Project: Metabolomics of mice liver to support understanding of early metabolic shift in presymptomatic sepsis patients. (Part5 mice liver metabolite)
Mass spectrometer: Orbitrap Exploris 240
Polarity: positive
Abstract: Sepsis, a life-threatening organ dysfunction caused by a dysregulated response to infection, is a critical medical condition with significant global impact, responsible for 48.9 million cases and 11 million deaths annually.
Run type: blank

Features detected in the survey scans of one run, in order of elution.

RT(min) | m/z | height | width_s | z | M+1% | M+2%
13.81 | 614.483 | 6.0e4 | 6 | - | - | -
13.81 | 177.112 | 5.9e4 | 5 | - | - | -
13.82 | 85.101 | 8.1e4 | 16 | - | - | -
13.82 | 243.195 | 7.9e4 | 16 | - | - | -
13.82 | 585.477 | 7.6e4 | 4 | - | - | -
13.82 | 189.112 | 6.9e4 | 12 | - | - | -
13.82 | 67.054 | 6.5e4 | 7 | - | - | -
13.82 | 237.148 | 5.7e4 | 7 | - | - | -
13.82 | 93.070 | 5.7e4 | 7 | - | - | -
13.83 | 568.442 | 7.1e4 | 3 | - | - | -
13.83 | 257.247 | 6.6e4 | 3 | - | - | -
13.83 | 197.117 | 5.8e4 | 5 | - | - | -
13.83 | 499.901 | 4.6e4 | 8 | - | - | -
13.84 | 769.555 | 9.5e4 | 8 | - | - | -
13.84 | 99.080 | 8.6e4 | 27 | - | - | -
13.84 | 469.329 | 7.5e4 | 13 | - | - | -
13.84 | 380.301 | 6.4e4 | 6 | - | - | -
13.84 | 237.185 | 6.2e4 | 3 | - | - | -
13.84 | 270.279 | 5.6e4 | 4 | - | - | -
13.85 | 584.473 | 2.3e5 | 8 | - | - | -
13.85 | 464.431 | 7.5e4 | 13 | - | - | -
13.85 | 326.147 | 6.7e4 | 4 | - | - | -
13.85 | 148.097 | 6.3e4 | 7 | - | - | -
13.85 | 79.956 | 5.4e4 | 4 | - | - | -
13.85 | 268.227 | 5.2e4 | 5 | - | - | -
13.86 | 197.154 | 7.8e4 | 53 | - | - | -
13.86 | 439.379 | 6.9e4 | 14 | - | - | -
13.86 | 760.463 | 6.6e4 | 5 | - | - | -
13.86 | 141.001 | 6.1e4 | 25 | - | - | -
13.86 | 701.409 | 6.1e4 | 7 | - | - | -
13.86 | 220.935 | 5.9e4 | 5 | - | - | -
13.86 | 361.222 | 5.9e4 | 5 | - | - | -
13.88 | 313.310 | 7.0e4 | 21 | - | - | -
13.88 | 320.920 | 7.0e4 | 4 | - | - | -
13.88 | 225.185 | 5.0e4 | 7 | - | - | -
13.89 | 369.384 | 8.2e4 | 21 | - | - | -
13.89 | 337.932 | 7.3e4 | 16 | - | - | -
13.89 | 288.290 | 6.6e4 | 15 | - | - | -
13.89 | 187.096 | 6.1e4 | 11 | - | - | -
13.89 | 199.133 | 6.1e4 | 16 | - | - | -
13.89 | 97.101 | 6.0e4 | 9 | - | - | -
13.89 | 207.174 | 5.7e4 | 21 | - | - | -
13.90 | 521.828 | 8.1e4 | 19 | - | - | -
13.90 | 150.112 | 7.9e4 | 18 | - | - | -
13.90 | 184.133 | 6.6e4 | 22 | - | - | -
13.90 | 343.296 | 6.0e4 | 24 | - | - | -
13.91 | 540.447 | 2.3e5 | 8 | 1 | 34 | -
13.91 | 297.242 | 7.2e4 | 25 | - | - | -
13.91 | 532.710 | 5.9e4 | 11 | - | - | -
13.91 | 225.111 | 5.8e4 | 3 | - | - | -
13.91 | 192.008 | 5.7e4 | 9 | - | - | -
13.91 | 402.358 | 5.5e4 | 6 | - | - | -
13.91 | 609.881 | 5.0e4 | 3 | - | - | -
13.92 | 152.969 | 6.8e4 | 16 | - | - | -
13.92 | 187.133 | 6.2e4 | 8 | - | - | -
13.93 | 109.065 | 8.4e4 | 63 | - | - | -
13.93 | 472.781 | 6.8e4 | 8 | - | - | -
13.93 | 246.178 | 6.3e4 | 14 | - | - | -
13.93 | 200.164 | 5.4e4 | 7 | - | - | -
13.93 | 328.012 | 5.0e4 | 4 | - | - | -
13.94 | 308.295 | 9.3e4 | 5 | - | - | -
13.94 | 612.468 | 8.3e4 | 7 | - | - | -
13.94 | 445.288 | 6.8e4 | 13 | - | - | -
13.94 | 684.203 | 6.2e4 | 8 | - | - | -
13.94 | 300.289 | 5.7e4 | 7 | - | - | -
13.95 | 524.415 | 8.3e4 | 5 | - | - | -
13.95 | 359.352 | 7.9e4 | 5 | - | - | -
13.95 | 694.496 | 7.7e4 | 22 | - | - | -
13.95 | 139.075 | 7.4e4 | 40 | - | - | -
13.95 | 700.261 | 6.1e4 | 5 | - | - | -
13.97 | 496.421 | 2.9e5 | 8 | 1 | 28 | -
13.98 | 181.987 | 8.0e4 | 9 | - | - | -
14.00 | 135.102 | 6.4e4 | 17 | - | - | -
14.00 | 420.405 | 6.1e4 | 3 | - | - | -
14.00 | 281.211 | 4.9e4 | 5 | - | - | -
14.01 | 244.227 | 6.8e4 | 14 | - | - | -
14.01 | 422.311 | 5.6e4 | 12 | - | - | -
14.01 | 384.838 | 5.3e4 | 3 | - | - | -
14.02 | 491.309 | 9.0e4 | 58 | - | - | -
14.02 | 564.359 | 7.5e4 | 27 | - | - | -
14.02 | 207.159 | 6.9e4 | 12 | - | - | -
14.02 | 190.988 | 6.6e4 | 12 | - | - | -
14.02 | 75.100 | 5.4e4 | 4 | - | - | -
14.03 | 350.326 | 7.7e4 | 38 | - | - | -
14.03 | 187.133 | 6.5e4 | 7 | - | - | -
14.03 | 193.159 | 6.3e4 | 9 | - | - | -
14.03 | 106.086 | 6.0e4 | 5 | - | - | -
14.04 | 608.385 | 6.5e4 | 9 | - | - | -
14.04 | 143.107 | 5.9e4 | 18 | - | - | -
14.04 | 114.066 | 5.7e4 | 7 | - | - | -
14.04 | 158.118 | 5.7e4 | 12 | - | - | -
14.05 | 452.395 | 2.5e5 | 9 | 1 | 32 | -
14.05 | 153.127 | 7.2e4 | 14 | - | - | -
14.05 | 332.290 | 5.6e4 | 6 | - | - | -
14.05 | 440.869 | 5.0e4 | 8 | - | - | -
14.06 | 303.289 | 2.6e5 | 8 | - | - | -
14.06 | 568.442 | 8.6e4 | 7 | - | - | -
14.06 | 471.796 | 7.5e4 | 26 | - | - | -
14.06 | 431.777 | 6.7e4 | 6 | - | - | -
14.06 | 402.357 | 6.2e4 | 4 | - | - | -
14.06 | 93.070 | 5.5e4 | 13 | - | - | -
14.06 | 269.137 | 5.5e4 | 7 | - | - | -
14.07 | 391.342 | 9.5e4 | 7 | - | - | -
14.07 | 218.211 | 6.0e4 | 6 | - | - | -
14.07 | 220.935 | 5.9e4 | 5 | - | - | -
14.08 | 535.335 | 8.7e4 | 18 | - | - | -
14.08 | 152.969 | 6.5e4 | 5 | - | - | -
14.09 | 408.368 | 2.0e5 | 8 | - | - | -
14.09 | 518.369 | 1.1e5 | 7 | - | - | -
14.09 | 183.174 | 7.8e4 | 33 | - | - | -
14.09 | 320.316 | 6.8e4 | 4 | - | - | -
14.09 | 352.160 | 4.8e4 | 5 | - | - | -
14.10 | 364.342 | 1.7e5 | 7 | - | - | -
14.10 | 347.315 | 1.3e5 | 8 | - | - | -
14.10 | 380.301 | 6.8e4 | 9 | - | - | -
14.12 | 67.054 | 6.8e4 | 6 | - | - | -
14.12 | 168.102 | 6.8e4 | 18 | - | - | -
14.12 | 716.437 | 6.0e4 | 5 | - | - | -
14.12 | 503.799 | 5.7e4 | 7 | - | - | -
14.12 | 148.973 | 5.0e4 | 6 | - | - | -
14.13 | 670.233 | 2.5e5 | 44 | - | - | -
14.13 | 469.296 | 8.6e4 | 30 | - | - | -
14.13 | 554.410 | 8.6e4 | 34 | - | - | -
14.13 | 313.310 | 8.0e4 | 39 | - | - | -
14.14 | 649.303 | 3.3e5 | 49 | 1 | 30 | -
14.14 | 297.279 | 1.7e5 | 9 | - | - | -
14.14 | 337.271 | 1.0e5 | 28 | - | - | -
14.14 | 549.455 | 7.2e4 | 7 | - | - | -
14.14 | 331.889 | 7.0e4 | 5 | - | - | -
14.14 | 237.185 | 6.6e4 | 17 | - | - | -
14.14 | 265.253 | 5.6e4 | 5 | - | - | -
14.14 | 287.269 | 5.6e4 | 8 | - | - | -
14.15 | 477.301 | 1.1e5 | 26 | - | - | -
14.15 | 203.107 | 5.8e4 | 7 | - | - | -
14.15 | 177.112 | 5.8e4 | 12 | - | - | -
14.16 | 543.842 | 8.6e4 | 42 | - | - | -
14.16 | 495.224 | 8.2e4 | 66 | - | - | -
14.16 | 633.280 | 7.1e4 | 11 | - | - | -
14.16 | 143.070 | 6.8e4 | 53 | - | - | -
14.16 | 319.284 | 6.3e4 | 20 | - | - | -
14.16 | 202.144 | 5.6e4 | 7 | - | - | -
14.17 | 144.983 | 8.2e4 | 128 | - | - | -
14.17 | 671.236 | 7.6e4 | 35 | - | - | -
14.17 | 257.247 | 6.6e4 | 30 | - | - | -
14.17 | 518.813 | 6.6e4 | 20 | - | - | -
14.17 | 184.144 | 5.5e4 | 10 | - | - | -
14.17 | 144.102 | 5.3e4 | 6 | - | - | -
14.17 | 422.804 | 4.9e4 | 3 | - | - | -
14.18 | 243.195 | 8.2e4 | 39 | - | - | -
14.18 | 88.022 | 7.5e4 | 12 | - | - | -
14.18 | 524.416 | 7.1e4 | 7 | - | - | -
14.18 | 125.032 | 6.9e4 | 32 | - | - | -
14.18 | 309.240 | 5.4e4 | 7 | - | - | -
14.19 | 103.050 | 7.8e4 | 25 | - | - | -
14.19 | 701.410 | 7.6e4 | 14 | - | - | -
14.19 | 150.112 | 7.4e4 | 14 | - | - | -
14.19 | 517.779 | 6.7e4 | 9 | - | - | -
14.19 | 135.969 | 6.2e4 | 3 | - | - | -
14.19 | 282.204 | 5.5e4 | 4 | - | - | -
14.19 | 135.102 | 5.5e4 | 8 | - | - | -
14.19 | 211.094 | 4.8e4 | 9 | - | - | -
14.20 | 595.372 | 8.4e4 | 7 | - | - | -
14.20 | 328.011 | 6.0e4 | 5 | - | - | -
14.20 | 175.036 | 5.8e4 | 7 | - | - | -
14.20 | 446.802 | 5.7e4 | 16 | - | - | -
14.20 | 615.455 | 5.6e4 | 7 | - | - | -
14.21 | 172.170 | 8.4e4 | 23 | - | - | -
14.21 | 551.345 | 6.6e4 | 7 | - | - | -
14.21 | 97.101 | 5.9e4 | 16 | - | - | -
14.22 | 632.277 | 2.3e5 | 46 | - | - | -
14.22 | 655.262 | 1.8e5 | 43 | - | - | -
14.22 | 579.362 | 9.6e4 | 22 | - | - | -
14.22 | 448.350 | 7.4e4 | 16 | - | - | -
14.24 | 804.489 | 7.4e4 | 22 | - | - | -
14.24 | 213.185 | 6.6e4 | 27 | - | - | -
14.24 | 337.932 | 6.4e4 | 10 | - | - | -
14.24 | 528.768 | 5.4e4 | 7 | - | - | -
14.24 | 431.777 | 5.2e4 | 7 | - | - | -
14.25 | 89.964 | 7.5e4 | 13 | - | - | -
14.25 | 549.507 | 6.8e4 | 6 | - | - | -
14.25 | 244.227 | 6.5e4 | 11 | - | - | -
14.25 | 225.185 | 6.3e4 | 22 | - | - | -
14.25 | 760.464 | 5.9e4 | 6 | - | - | -
14.25 | 439.379 | 5.8e4 | 10 | - | - | -
14.25 | 125.107 | 5.5e4 | 3 | - | - | -
14.26 | 503.799 | 6.8e4 | 6 | - | - | -
14.26 | 197.117 | 6.8e4 | 24 | - | - | -
14.26 | 480.389 | 6.3e4 | 5 | - | - | -
14.26 | 184.133 | 6.1e4 | 22 | - | - | -
14.26 | 440.268 | 5.6e4 | 6 | - | - | -
14.27 | 535.335 | 7.3e4 | 7 | - | - | -
14.27 | 85.101 | 6.9e4 | 18 | - | - | -
14.27 | 152.969 | 5.8e4 | 3 | - | - | -
14.28 | 111.080 | 7.7e4 | 65 | - | - | -
14.28 | 181.987 | 7.5e4 | 11 | - | - | -
14.29 | 631.392 | 8.3e4 | 48 | - | - | -
14.29 | 131.070 | 7.0e4 | 54 | - | - | -
14.29 | 207.159 | 6.5e4 | 15 | - | - | -
14.29 | 347.125 | 6.4e4 | 25 | - | - | -
14.29 | 422.311 | 6.3e4 | 14 | - | - | -
